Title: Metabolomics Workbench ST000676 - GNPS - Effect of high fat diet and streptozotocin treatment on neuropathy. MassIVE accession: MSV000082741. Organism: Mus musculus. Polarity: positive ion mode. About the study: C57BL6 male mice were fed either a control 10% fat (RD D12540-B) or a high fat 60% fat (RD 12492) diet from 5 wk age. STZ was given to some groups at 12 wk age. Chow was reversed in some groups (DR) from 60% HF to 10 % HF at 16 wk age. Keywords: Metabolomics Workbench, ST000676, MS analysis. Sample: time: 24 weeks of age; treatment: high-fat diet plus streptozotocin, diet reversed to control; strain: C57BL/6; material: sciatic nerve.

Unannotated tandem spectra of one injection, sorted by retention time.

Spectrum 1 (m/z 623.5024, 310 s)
strong (>30%): 623.4987
medium (5-30%): 606.4253 606.3200
weak (<5%): 550.2503 606.4481 119.0841 511.1912 566.2346 493.1689 606.3549 567.2562 313.2733 605.3140 510.1823 494.1809 494.2007 438.1304 509.1739

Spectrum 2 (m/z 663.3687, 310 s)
strong (>30%): 663.3721
medium (5-30%): 59.0631
weak (<5%): 385.3859 645.5908 551.3403 413.2561 186.0733 607.3819 495.2900 184.0754 646.3962

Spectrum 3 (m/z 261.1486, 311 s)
strong (>30%): 98.9748 201.0222 140.0018 99.9761 141.0011
medium (5-30%): 159.0300 149.0304 200.0229 160.0090 160.0384 159.9947 158.9983

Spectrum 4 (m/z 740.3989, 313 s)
strong (>30%): 740.4056 597.4905
medium (5-30%): 723.4840 350.3390 625.5057 681.5036 681.4704 723.5093 599.5096 557.4879 722.4894
weak (<5%): 311.2633 311.2456 551.4884 557.4564 697.5129 625.5257 681.4338

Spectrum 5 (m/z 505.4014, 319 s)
strong (>30%): 59.0632
medium (5-30%): 115.0896

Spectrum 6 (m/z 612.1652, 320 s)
strong (>30%): 355.0684 612.1705 281.0527 297.0814 595.1360
medium (5-30%): 223.0626 373.0815 595.3040 371.1055 299.0704 266.9985 299.0535 297.1039
weak (<5%): 487.0769 207.0372 184.0699 207.0259

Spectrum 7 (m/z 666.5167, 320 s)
strong (>30%): 608.4651 621.3379
medium (5-30%): 666.5172 590.4578
weak (<5%): 184.0751 649.3459

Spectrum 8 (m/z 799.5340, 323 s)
strong (>30%): 799.5280
medium (5-30%): 391.2840 392.2866
weak (<5%): 149.0226 712.4459 279.1618 444.2246 503.2952 219.1756 680.4308 650.4119 684.5948 739.5300 616.4885 167.0340 739.4454 280.1619 330.2735

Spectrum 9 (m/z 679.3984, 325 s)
strong (>30%): 184.0722
medium (5-30%): 185.0756 59.0625 621.3440

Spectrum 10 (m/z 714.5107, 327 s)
strong (>30%): 714.5059
medium (5-30%): 696.5560 599.5001
weak (<5%): 534.4982 697.4735 262.2502 436.3445 516.4940 573.4962 313.2694 534.4776 59.0628 675.4282 279.1528 697.4297 673.3536 653.4545 573.4701

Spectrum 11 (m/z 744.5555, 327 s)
strong (>30%): 744.5601 726.5635
medium (5-30%): 339.2896 308.2949 564.5287 546.5256 585.5197 264.2699 629.5482 603.5365
weak (<5%): 727.5261 337.2658 727.5498 629.5247 548.5490 582.5542 727.5726 601.5168

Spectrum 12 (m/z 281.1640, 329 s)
strong (>30%): 151.0278 150.0256 149.0216
medium (5-30%): 281.1639 207.0910 206.0865
weak (<5%): 205.0870 122.0290 121.0278 123.0327
